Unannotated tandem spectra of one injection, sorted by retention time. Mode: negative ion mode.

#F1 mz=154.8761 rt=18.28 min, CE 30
Mz 59.0127, height 999

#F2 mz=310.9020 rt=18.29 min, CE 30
Mz 232.9245, height 24
Mz 274.8809, height 999
Mz 292.8914, height 555

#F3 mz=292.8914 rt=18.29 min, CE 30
Mz 232.9244, height 252
Mz 274.8808, height 999
Mz 292.8914, height 245

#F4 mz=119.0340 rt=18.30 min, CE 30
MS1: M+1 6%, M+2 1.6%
Mz 62.2388, height 962
Mz 63.3703, height 936
Mz 94.0292, height 909
Mz 98.2171, height 909
Mz 115.4173, height 999
Mz 115.7574, height 893

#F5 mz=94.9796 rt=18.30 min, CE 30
Mz 76.9690, height 999
Mz 94.9797, height 269

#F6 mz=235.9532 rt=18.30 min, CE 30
Mz 61.9873, height 999
Mz 217.9091, height 27

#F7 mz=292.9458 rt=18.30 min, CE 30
Mz 232.9245, height 240
Mz 274.8809, height 999

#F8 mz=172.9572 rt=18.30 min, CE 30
Mz 154.9465, height 999
Mz 172.9572, height 133

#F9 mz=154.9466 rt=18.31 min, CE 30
Mz 59.0127, height 999
Mz 154.9465, height 167

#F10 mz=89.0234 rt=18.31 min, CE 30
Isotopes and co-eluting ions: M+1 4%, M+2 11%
Mz 71.0128, height 29
Mz 87.0077, height 28
Mz 89.0234, height 999

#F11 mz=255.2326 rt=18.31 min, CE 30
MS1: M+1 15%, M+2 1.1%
Mz 154.9465, height 198
Mz 172.9572, height 207
Mz 176.9285, height 16
Mz 194.9393, height 29
Mz 236.9377, height 12
Mz 255.2328, height 999

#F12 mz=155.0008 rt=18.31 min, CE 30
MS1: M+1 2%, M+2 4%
Mz 59.0128, height 999

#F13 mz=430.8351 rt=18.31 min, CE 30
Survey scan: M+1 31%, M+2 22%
Mz 412.8249, height 999

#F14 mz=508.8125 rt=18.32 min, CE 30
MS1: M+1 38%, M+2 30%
Mz 412.8250, height 55
Mz 472.7920, height 10
Mz 490.8019, height 405
Mz 508.8126, height 999

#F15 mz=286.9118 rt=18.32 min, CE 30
Mz 232.9243, height 999

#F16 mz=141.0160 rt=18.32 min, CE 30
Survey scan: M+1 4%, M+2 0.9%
Mz 53.2777, height 207
Mz 55.0560, height 208
Mz 59.0127, height 999
Mz 70.4002, height 216
Mz 81.5742, height 267
Mz 123.4574, height 246

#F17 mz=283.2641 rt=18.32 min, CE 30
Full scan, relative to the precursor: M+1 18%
Mz 59.0127, height 7
Mz 201.0250, height 18
Mz 283.2643, height 999

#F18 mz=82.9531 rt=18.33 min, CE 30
Mz 66.9581, height 41
Mz 82.9531, height 999

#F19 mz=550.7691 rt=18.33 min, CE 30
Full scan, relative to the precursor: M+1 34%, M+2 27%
Mz 67.9639, height 21
Mz 209.0255, height 19
Mz 226.8586, height 32
Mz 226.8708, height 24
Mz 270.7889, height 18
Mz 274.8808, height 129
Mz 331.2479, height 20
Mz 532.7586, height 601
Mz 540.4477, height 18
Mz 550.7693, height 999

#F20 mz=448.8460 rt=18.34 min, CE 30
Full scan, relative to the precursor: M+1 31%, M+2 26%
Mz 412.8250, height 999

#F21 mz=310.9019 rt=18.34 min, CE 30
Mz 232.9245, height 22
Mz 274.8809, height 999
Mz 292.8915, height 542

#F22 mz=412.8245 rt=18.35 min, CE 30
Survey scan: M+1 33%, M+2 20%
Mz 82.9531, height 34
Mz 254.9070, height 5
Mz 412.8250, height 999

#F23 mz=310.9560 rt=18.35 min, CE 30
Mz 232.9244, height 22
Mz 274.8809, height 999
Mz 292.8914, height 549

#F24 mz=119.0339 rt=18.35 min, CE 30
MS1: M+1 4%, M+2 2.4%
Mz 54.2677, height 798
Mz 62.4264, height 865
Mz 77.3542, height 868
Mz 78.9724, height 999
Mz 94.0289, height 923
Mz 101.0373, height 978

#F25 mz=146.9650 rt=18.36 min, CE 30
Mz 57.0736, height 124
Mz 61.9872, height 999
Mz 70.8512, height 137
Mz 88.4730, height 143
Mz 95.9219, height 135
Mz 129.4094, height 142

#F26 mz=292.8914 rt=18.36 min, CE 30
Mz 232.9244, height 239
Mz 274.8808, height 999
Mz 292.8913, height 243

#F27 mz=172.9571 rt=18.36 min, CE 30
Mz 154.9466, height 999
Mz 172.9572, height 133

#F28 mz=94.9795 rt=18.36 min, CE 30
Mz 76.9690, height 999
Mz 94.9796, height 267

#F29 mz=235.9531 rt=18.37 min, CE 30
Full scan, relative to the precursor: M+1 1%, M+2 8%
Mz 61.9873, height 999
Mz 217.9094, height 33

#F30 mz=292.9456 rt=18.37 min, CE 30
Mz 232.9244, height 249
Mz 274.8809, height 999

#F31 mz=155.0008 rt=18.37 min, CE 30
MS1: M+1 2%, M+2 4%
Mz 59.0128, height 999

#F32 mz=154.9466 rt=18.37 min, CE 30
Mz 59.0127, height 999
Mz 136.9359, height 20
Mz 154.9465, height 167

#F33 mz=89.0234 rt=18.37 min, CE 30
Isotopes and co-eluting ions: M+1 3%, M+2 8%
Mz 60.9921, height 18
Mz 71.0128, height 21
Mz 78.0837, height 13
Mz 87.0079, height 30
Mz 89.0234, height 999

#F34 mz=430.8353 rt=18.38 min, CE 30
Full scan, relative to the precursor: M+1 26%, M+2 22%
Mz 412.8249, height 999

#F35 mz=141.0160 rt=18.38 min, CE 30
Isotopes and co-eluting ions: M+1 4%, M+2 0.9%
Mz 58.4557, height 259
Mz 59.0128, height 999
Mz 66.1225, height 291
Mz 68.8282, height 251
Mz 92.2307, height 257
Mz 106.0884, height 253
Mz 107.5195, height 281
Mz 109.3693, height 278

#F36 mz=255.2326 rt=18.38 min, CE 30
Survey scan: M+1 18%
Mz 154.9465, height 196
Mz 172.9572, height 210
Mz 176.9287, height 21
Mz 194.9392, height 29
Mz 227.1041, height 6
Mz 236.9375, height 19
Mz 255.2328, height 999

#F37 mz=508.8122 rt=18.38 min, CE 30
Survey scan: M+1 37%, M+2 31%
Mz 412.8246, height 47
Mz 472.7921, height 11
Mz 490.8018, height 438
Mz 508.8126, height 999

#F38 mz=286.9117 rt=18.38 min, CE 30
Mz 232.9243, height 999

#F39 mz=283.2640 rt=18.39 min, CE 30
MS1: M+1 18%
Mz 59.0127, height 6
Mz 201.0250, height 17
Mz 283.2642, height 999

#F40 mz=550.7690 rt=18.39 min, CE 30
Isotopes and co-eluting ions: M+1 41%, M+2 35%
Mz 72.0059, height 22
Mz 81.9222, height 22
Mz 158.1819, height 23
Mz 274.8806, height 132
Mz 343.9719, height 21
Mz 454.7679, height 23
Mz 532.7588, height 624
Mz 546.7429, height 22
Mz 547.7054, height 24
Mz 550.7692, height 999

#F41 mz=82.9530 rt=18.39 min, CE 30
Mz 66.9581, height 39
Mz 82.9531, height 999

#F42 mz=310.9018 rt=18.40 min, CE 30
Mz 232.9244, height 22
Mz 274.8809, height 999
Mz 292.8915, height 520

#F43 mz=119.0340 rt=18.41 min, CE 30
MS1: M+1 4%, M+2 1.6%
Mz 59.0025, height 632
Mz 59.0681, height 776
Mz 94.0289, height 999
Mz 98.0909, height 705

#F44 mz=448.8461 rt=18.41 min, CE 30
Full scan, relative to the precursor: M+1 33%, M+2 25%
Mz 412.8250, height 999

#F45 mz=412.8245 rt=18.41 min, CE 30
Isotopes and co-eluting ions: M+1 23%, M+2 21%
Mz 82.9531, height 30
Mz 254.9064, height 6
Mz 370.8691, height 6
Mz 412.8250, height 999

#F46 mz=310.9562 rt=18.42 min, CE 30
Mz 232.9245, height 25
Mz 274.8811, height 999
Mz 292.8917, height 540

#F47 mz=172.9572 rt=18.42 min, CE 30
Mz 154.9466, height 999
Mz 172.9573, height 126

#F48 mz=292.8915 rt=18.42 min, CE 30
Mz 232.9244, height 237
Mz 274.8808, height 999
Mz 292.8914, height 249

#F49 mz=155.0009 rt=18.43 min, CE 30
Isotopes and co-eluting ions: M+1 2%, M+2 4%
Mz 58.9834, height 20
Mz 59.0127, height 999

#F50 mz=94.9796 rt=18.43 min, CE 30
Mz 76.9690, height 999
Mz 94.9796, height 250

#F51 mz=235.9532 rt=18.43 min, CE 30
Mz 61.9873, height 999
Mz 217.9093, height 28

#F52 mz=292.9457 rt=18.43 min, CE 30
Mz 232.9245, height 225
Mz 274.8810, height 999

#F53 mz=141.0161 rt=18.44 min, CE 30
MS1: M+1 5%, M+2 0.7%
Mz 54.2969, height 230
Mz 59.0128, height 999
Mz 63.4241, height 222
Mz 64.1889, height 228
Mz 65.4529, height 230
Mz 81.4966, height 234
Mz 85.4357, height 237
Mz 113.9715, height 214
Mz 128.2487, height 250

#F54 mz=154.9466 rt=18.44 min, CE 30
Mz 59.0128, height 999
Mz 154.9466, height 159

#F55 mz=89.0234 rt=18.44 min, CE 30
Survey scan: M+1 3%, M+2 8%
Mz 60.9919, height 22
Mz 71.0127, height 25
Mz 81.0451, height 14
Mz 87.0078, height 19
Mz 89.0234, height 999

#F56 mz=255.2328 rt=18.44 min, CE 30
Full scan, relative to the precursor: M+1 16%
Mz 154.9465, height 190
Mz 172.9572, height 198
Mz 176.9285, height 18
Mz 194.9391, height 28
Mz 236.9378, height 16
Mz 255.2328, height 999

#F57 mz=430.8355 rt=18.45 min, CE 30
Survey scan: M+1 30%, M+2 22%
Mz 412.8250, height 999

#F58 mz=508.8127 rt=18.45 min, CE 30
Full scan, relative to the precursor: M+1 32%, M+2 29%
Mz 412.8246, height 52
Mz 472.7911, height 11
Mz 490.8020, height 433
Mz 508.8127, height 999

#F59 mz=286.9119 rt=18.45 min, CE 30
Mz 232.9245, height 999

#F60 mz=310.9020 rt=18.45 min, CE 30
Mz 232.9245, height 21
Mz 274.8810, height 999
Mz 292.8916, height 537

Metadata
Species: Mus musculus
Instrument: Thermo Q Exactive HF-X Orbitrap
Genotype: wild type
Treatment: fed (control)
Material: Liver
Method: HILIC negative mode
Extract: acetonitrile/methanol/water 4/4/2
Run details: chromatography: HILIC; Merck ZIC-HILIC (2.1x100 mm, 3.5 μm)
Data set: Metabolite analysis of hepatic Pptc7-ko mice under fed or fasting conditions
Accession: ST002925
